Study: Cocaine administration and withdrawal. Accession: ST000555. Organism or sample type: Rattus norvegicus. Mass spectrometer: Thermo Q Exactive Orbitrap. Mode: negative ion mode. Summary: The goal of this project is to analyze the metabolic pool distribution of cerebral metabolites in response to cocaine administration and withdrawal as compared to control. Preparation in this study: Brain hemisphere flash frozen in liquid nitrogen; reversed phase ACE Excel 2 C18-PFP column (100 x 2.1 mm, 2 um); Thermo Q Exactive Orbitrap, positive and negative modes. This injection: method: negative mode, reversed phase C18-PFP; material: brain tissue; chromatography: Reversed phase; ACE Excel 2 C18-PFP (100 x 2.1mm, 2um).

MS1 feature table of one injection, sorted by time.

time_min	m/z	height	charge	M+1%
0.74	973.2	1.5e4	-	-
0.74	539.0	1.2e4	-	-
0.74	811.9	1.0e4	-	-
0.74	980.1	9.9e3	1	78
0.74	968.3	9.5e3	-	-
0.74	371.2	8.6e3	-	-
0.74	988.3	8.0e3	1	85
0.74	941.4	8.0e3	-	-
0.74	875.0	7.4e3	-	-
0.74	308.4	5.8e3	-	-
0.74	715.0	5.4e4	1	34
0.74	598.9	3.7e4	1	52
0.74	221.1	3.3e4	-	-
0.74	818.2	3.3e4	1	51
0.74	870.1	3.0e4	1	39
0.74	309.1	2.2e4	-	-
0.74	280.9	2.1e4	-	-
0.74	256.0	1.9e4	-	-
0.74	992.1	1.8e4	-	-
0.74	547.1	1.8e4	-	-
0.74	412.0	1.5e4	-	-
0.74	986.3	1.5e4	-	-
0.74	434.8	1.5e4	-	-
0.74	618.2	1.4e4	-	-
0.74	490.9	1.1e4	-	-
0.74	630.9	1.1e4	-	-
0.74	523.1	9.4e3	-	-
0.74	979.5	8.1e3	-	-
0.74	626.2	7.9e3	-	-
0.74	766.9	6.7e3	-	-
0.74	705.4	6.5e3	-	-
0.74	768.1	6.4e3	-	-
0.75	444.0	5.3e4	1	13
0.75	889.1	5.1e4	1	39
0.75	387.0	5.1e4	-	-
0.75	608.9	2.6e4	1	32
0.75	355.2	2.6e4	-	-
0.75	702.0	2.5e4	-	-
0.75	456.0	2.3e4	-	-
0.75	618.0	1.6e4	-	-
0.75	206.0	1.5e4	-	-
0.75	207.2	1.4e4	-	-
0.75	697.2	1.1e4	-	-
0.75	665.0	9.9e3	-	-
0.75	800.1	9.8e3	1	33
0.75	424.3	9.7e3	-	-
0.75	805.1	9.3e3	1	74
0.75	707.0	8.7e3	-	-
0.75	838.1	6.5e3	-	-
0.76	354.2	2.2e4	-	-
0.76	423.1	1.6e4	-	-
0.76	220.1	1.3e4	-	-
0.76	283.1	1.3e4	-	-
0.76	561.9	1.1e4	-	-
0.76	529.1	1.1e4	1	48
0.76	704.0	9.1e3	-	-
0.76	471.0	7.2e3	-	-
0.76	163.1	7.2e3	-	-
0.76	468.2	6.7e3	-	-
0.76	291.1	5.8e3	-	-
0.77	844.9	1.4e4	1	32
0.77	465.2	9.5e3	-	-
0.77	100.0	7.2e3	-	-
0.77	226.1	6.9e3	-	-
0.77	215.1	6.1e3	-	-
0.77	141.1	5.9e3	-	-
0.77	606.0	2.0e4	1	32
0.77	159.1	1.5e4	-	-
0.77	450.0	1.5e4	1	33
0.77	485.1	1.2e4	-	-
0.77	242.1	8.6e3	-	-
0.78	233.2	1.9e4	-	-
0.78	97.0	1.0e4	-	-
0.78	732.1	7.2e3	1	29
0.79	367.1	1.1e4	-	-
0.79	378.1	5.9e3	-	-
0.80	188.1	2.7e4	-	-
0.80	144.1	2.7e4	-	-
0.80	527.0	9.8e3	-	-
0.80	443.1	8.4e3	-	-
0.80	160.1	4.6e4	-	-
0.80	414.0	2.5e4	1	27
0.80	365.1	2.5e4	-	-
0.80	251.1	2.4e4	-	-
0.80	278.2	1.7e4	-	-
0.80	372.1	1.5e4	-	-
0.80	469.3	1.2e4	1	51
0.80	532.0	1.2e4	-	-
0.80	195.1	1.0e4	-	-
0.80	259.2	9.3e3	1	13
0.80	605.0	8.4e3	-	-
0.80	398.1	6.4e3	-	-
0.80	374.1	5.9e3	-	-
0.81	299.1	3.9e4	1	22
0.81	305.1	1.8e4	-	-
0.81	239.2	1.5e4	-	-
0.81	196.1	1.4e4	-	-
0.81	351.1	1.3e4	-	-
0.81	187.1	1.1e4	-	-
0.81	441.2	9.9e3	-	-
0.81	492.9	8.0e3	-	-
0.81	267.1	7.7e3	-	-
0.81	492.2	6.4e3	-	-
0.82	426.4	1.8e4	-	-
0.82	225.1	1.1e4	-	-
0.82	217.2	9.4e3	-	-
0.82	510.0	6.7e3	-	-
0.82	216.1	6.2e3	-	-
0.83	335.2	2.6e4	-	-
0.83	396.1	1.4e4	1	15
0.83	132.1	1.0e4	-	-
0.83	756.7	9.0e3	-	-
0.83	256.2	2.4e4	-	-
0.83	658.1	1.6e4	1	33
0.83	771.0	1.2e4	1	37
0.83	130.1	9.5e3	-	-
0.83	839.2	5.9e3	1	45
0.84	549.0	3.4e4	1	23
0.84	201.0	1.1e4	-	-
0.84	845.0	9.4e3	1	35
0.84	760.1	5.7e3	1	34
0.85	601.2	1.9e4	1	33
0.85	383.2	1.1e4	-	-
0.86	892.9	1.7e4	1	58
0.86	620.1	1.0e4	1	24
0.86	700.2	9.4e3	1	67
0.86	181.1	7.5e3	-	-
0.87	194.0	1.8e4	-	-
0.87	292.2	1.2e4	1	27
0.87	325.2	8.7e3	-	-
0.87	334.2	7.8e3	-	-
0.88	174.1	2.0e4	-	-
0.88	327.2	7.8e3	-	-
0.88	321.1	7.5e3	-	-
0.89	222.1	4.3e4	1	8
0.89	236.1	1.6e4	-	-
0.89	238.1	6.9e3	-	-
0.89	206.1	1.3e4	-	-
0.89	215.1	7.4e3	-	-
0.89	401.9	6.7e3	1	29
0.89	336.1	6.1e3	-	-
0.90	276.1	8.5e3	1	18
0.91	359.1	1.8e4	-	-
0.92	246.2	2.2e4	1	19
0.92	142.1	7.7e3	-	-
0.93	172.1	3.2e4	-	-
0.93	235.1	3.0e4	-	-
0.93	387.0	1.5e4	1	24
0.93	455.9	1.1e4	1	30
0.93	306.1	6.5e3	-	-
0.93	302.9	2.8e4	-	-
0.93	217.1	1.8e4	-	-
0.93	262.1	1.6e4	1	20
0.93	414.0	1.4e4	-	-
0.93	838.2	1.3e4	1	51
0.93	249.0	1.0e4	1	25
0.93	108.0	9.6e3	-	-
0.93	237.1	6.3e3	-	-
0.93	368.9	6.2e3	1	34
0.93	208.1	6.0e3	-	-
0.94	233.0	5.1e4	1	16
0.94	385.1	2.4e4	1	17
0.94	296.1	9.9e3	-	-
0.94	604.9	7.4e3	-	-
0.94	302.4	6.9e3	-	-
0.94	764.3	6.9e3	-	-
0.94	710.8	6.8e3	1	61
0.95	318.1	1.6e4	1	21
0.95	533.1	1.1e4	-	-
0.95	310.2	7.5e3	-	-
0.95	765.2	7.0e3	1	24
0.95	587.1	6.3e3	-	-
0.96	797.9	9.2e3	1	23
0.97	278.1	1.6e4	1	16
0.97	199.1	1.2e4	-	-
0.98	196.0	5.4e4	-	-
0.98	380.9	9.7e3	-	-
0.98	606.1	7.9e3	1	24
0.98	309.2	6.5e3	-	-
0.98	146.1	6.2e3	-	-
0.98	612.1	6.2e3	1	31
0.99	346.2	9.9e3	1	21
0.99	229.1	6.4e3	-	-
1.00	265.1	1.6e4	1	17
1.01	201.1	3.6e4	1	15
1.01	151.0	2.2e4	-	-
1.01	817.1	1.7e4	1	24
1.01	763.2	1.7e4	-	-
1.01	826.2	1.4e4	-	-
1.01	197.1	1.4e4	-	-
1.01	710.9	1.1e4	-	-
1.01	734.4	6.7e3	1	37
1.01	288.1	5.7e3	-	-
1.01	867.1	2.7e4	1	37
1.01	949.2	1.6e4	1	44
1.01	205.1	1.1e4	-	-
1.01	605.0	7.7e3	-	-
1.01	871.1	6.4e3	1	32
1.02	187.2	1.1e4	1	20
1.02	128.1	7.2e3	-	-
1.02	892.2	5.8e3	1	60
1.03	971.2	1.7e4	1	32
1.03	245.2	1.3e4	1	18
1.03	589.1	1.1e4	1	20
1.03	531.9	1.1e4	-	-
1.03	453.0	8.1e3	-	-
1.03	310.2	6.8e3	-	-
1.04	236.1	1.8e4	1	21
1.04	408.0	1.6e4	1	18
1.04	336.1	1.3e4	-	-
1.04	611.0	8.9e3	-	-
1.04	542.2	5.8e3	1	30
1.05	363.0	5.0e4	1	15
1.05	487.0	2.7e4	1	23
1.05	549.0	1.6e4	1	27
1.05	548.1	1.4e4	-	-
1.05	909.0	9.8e3	1	29
1.05	418.0	7.2e3	-	-
1.05	425.0	8.9e3	1	32
1.05	909.2	5.9e3	1	49
1.06	372.1	1.7e4	1	23
1.07	192.0	5.4e4	1	12
1.07	342.2	9.6e3	-	-
1.07	147.1	9.6e3	-	-
1.07	102.1	6.1e3	-	-
1.08	299.1	2.1e4	-	-
1.08	817.0	1.7e4	1	33
1.08	310.1	1.4e4	1	27
1.08	259.2	8.9e3	1	21
1.08	167.1	7.3e3	-	-
1.08	337.1	7.2e3	-	-
1.08	291.1	7.2e3	-	-
1.08	249.1	6.2e3	-	-
1.08	477.1	6.0e3	1	34
1.08	196.0	3.7e4	-	-
1.08	303.0	3.0e4	1	23
1.08	628.2	2.0e4	1	26
1.08	154.1	1.6e4	-	-
1.08	631.1	1.6e4	-	-
1.08	302.3	1.5e4	-	-
1.08	197.0	1.1e4	-	-
1.08	329.2	8.4e3	1	28
1.08	536.2	7.5e3	1	44
1.08	318.2	5.8e3	-	-
1.09	625.1	1.3e4	1	47
1.09	345.1	7.1e3	1	29
1.09	297.0	6.6e3	1	28
1.09	622.1	6.1e3	-	-
1.10	397.2	4.9e4	1	19
1.10	394.1	4.7e4	1	17
1.10	230.2	2.5e4	1	20
1.10	262.2	1.0e4	-	-
1.10	215.1	9.1e3	-	-
1.10	336.1	7.3e3	-	-
1.10	256.2	6.3e3	-	-
1.11	245.1	4.5e4	1	18
1.11	975.4	9.9e3	-	-
1.11	872.8	7.1e3	1	35
1.12	376.1	1.8e4	-	-
1.12	217.0	1.3e4	-	-
1.12	145.1	1.1e4	-	-
1.12	402.0	7.5e3	-	-
1.12	767.0	6.8e3	-	-
1.12	253.0	2.0e4	-	-
1.12	121.0	1.8e4	-	-
1.12	271.0	1.0e4	-	-
1.13	347.1	2.2e4	1	10
1.13	242.0	2.0e4	-	-
1.15	377.2	4.2e4	-	-
1.15	357.1	3.4e4	1	22
1.15	254.1	2.0e4	-	-
1.15	792.0	8.6e3	-	-
1.15	337.0	7.0e3	-	-
1.15	849.1	5.8e3	1	35
1.16	183.0	4.9e4	-	-
1.16	165.0	3.0e4	-	-
1.16	791.4	1.3e4	-	-
1.16	362.1	3.9e4	1	13
1.18	299.1	5.2e4	1	13
1.20	553.1	8.3e3	1	26
1.20	623.0	6.1e3	1	25
1.20	251.1	5.7e3	-	-
1.20	872.8	6.5e3	-	-
1.21	413.2	1.2e4	-	-
1.21	277.1	8.7e3	-	-
1.21	286.1	6.9e3	-	-
1.21	233.1	6.2e3	-	-
1.21	767.1	6.2e3	-	-
1.22	577.3	8.4e3	1	24
1.23	925.2	2.1e4	1	40
1.23	276.1	2.9e4	-	-
1.23	161.0	9.3e3	-	-
1.23	542.1	7.4e3	1	47
1.24	248.1	1.8e4	1	12
1.24	359.1	1.4e4	1	26
1.24	995.9	9.6e3	1	54
1.25	216.1	2.2e4	1	21
1.25	361.1	2.2e4	1	24
1.25	203.1	7.0e3	1	18
1.25	230.2	6.0e3	1	26
1.26	180.0	9.4e3	-	-
1.26	167.1	6.9e3	-	-
1.27	405.2	7.9e3	1	24
1.29	544.2	1.1e4	1	24
1.30	494.3	2.2e4	1	13
1.30	358.1	1.5e4	-	-
1.30	235.0	7.2e3	-	-
1.30	747.1	6.1e3	1	40
1.31	206.0	8.3e3	-	-
1.32	245.1	3.8e4	1	20
1.32	466.0	9.7e3	1	20
1.32	288.1	7.9e3	-	-
1.32	484.9	6.6e3	-	-
1.33	230.2	9.0e3	-	-
1.33	210.1	7.0e3	-	-
1.34	461.3	9.5e3	1	21
1.34	181.1	8.1e3	-	-
1.34	396.2	6.0e3	-	-
1.35	149.0	3.1e4	1	9
1.35	575.2	1.8e4	1	27
1.35	335.0	1.6e4	1	35
1.36	337.1	2.1e4	1	18
1.36	215.1	8.2e3	1	21
1.36	280.2	7.6e3	-	-
1.36	398.2	2.2e4	1	20
1.36	499.3	8.8e3	1	43
1.36	137.1	7.5e3	-	-
1.36	491.3	7.1e3	1	24
1.36	407.2	5.8e3	1	23
1.37	370.1	2.5e4	1	13
1.37	656.2	1.9e4	1	26
1.37	273.1	1.1e4	-	-
1.38	385.2	2.9e4	1	21
1.38	760.3	8.6e3	-	-
1.38	379.1	6.4e3	1	27
1.38	300.2	5.8e3	-	-
1.39	344.2	4.8e4	-	-
1.39	883.8	2.6e4	1	16
1.39	515.0	2.0e4	-	-
1.39	802.7	1.4e4	1	45
1.39	902.5	1.2e4	-	-
1.39	842.2	6.0e3	-	-
1.40	964.7	1.5e4	-	-
1.40	224.1	9.6e3	-	-
1.40	362.1	8.5e3	1	34
1.40	623.2	7.8e3	-	-
1.40	148.1	6.7e3	-	-
1.40	360.1	6.4e3	-	-
1.40	503.1	6.1e3	-	-
1.40	401.3	3.0e4	1	28
1.40	858.0	2.9e4	1	52
1.40	188.1	2.1e4	1	17
1.40	661.9	1.6e4	-	-
1.40	581.3	1.4e4	-	-
1.40	579.2	1.1e4	1	50
1.40	116.1	9.5e3	-	-
1.41	274.2	1.4e4	-	-
1.41	358.2	1.3e4	-	-
1.43	260.1	5.4e4	1	16
1.43	194.1	3.5e4	1	15
1.43	521.5	3.1e4	-	-
1.43	503.8	2.5e4	-	-
1.43	468.9	1.2e4	-	-
1.43	472.3	8.7e3	-	-
1.43	546.1	8.5e3	-	-
1.43	225.2	7.8e3	1	26
1.43	458.7	6.8e3	-	-
1.43	386.2	5.1e4	1	17
1.43	289.0	4.9e4	-	-
1.43	341.1	1.8e4	1	23
1.43	525.1	9.9e3	1	25
1.43	520.0	9.5e3	-	-
1.43	511.2	7.4e3	-	-
1.43	190.1	7.2e3	-	-
1.43	753.3	7.0e3	-	-
1.43	494.2	7.0e3	-	-
1.43	327.0	6.4e3	-	-
1.43	484.3	6.4e3	-	-
1.43	473.2	6.0e3	-	-
1.44	329.1	4.0e4	1	20
1.44	495.2	2.1e4	-	-
1.44	155.1	1.5e4	-	-
1.44	481.9	1.2e4	-	-
1.44	370.2	1.2e4	-	-
1.44	769.0	1.1e4	-	-
1.44	306.1	9.7e3	-	-
1.44	399.2	9.6e3	-	-
1.44	373.4	7.0e3	-	-
1.44	192.2	6.9e3	-	-
1.44	281.1	6.3e3	1	31
1.44	629.3	6.2e3	1	45
1.44	434.2	5.7e3	-	-
1.45	264.0	7.9e3	1	22
1.45	527.2	6.2e3	-	-
1.45	238.2	6.0e3	-	-
1.45	640.1	5.7e3	-	-
1.45	625.0	5.7e3	1	36
1.45	381.2	3.1e4	1	27
1.45	555.0	1.4e4	1	47
1.45	298.2	1.3e4	1	31
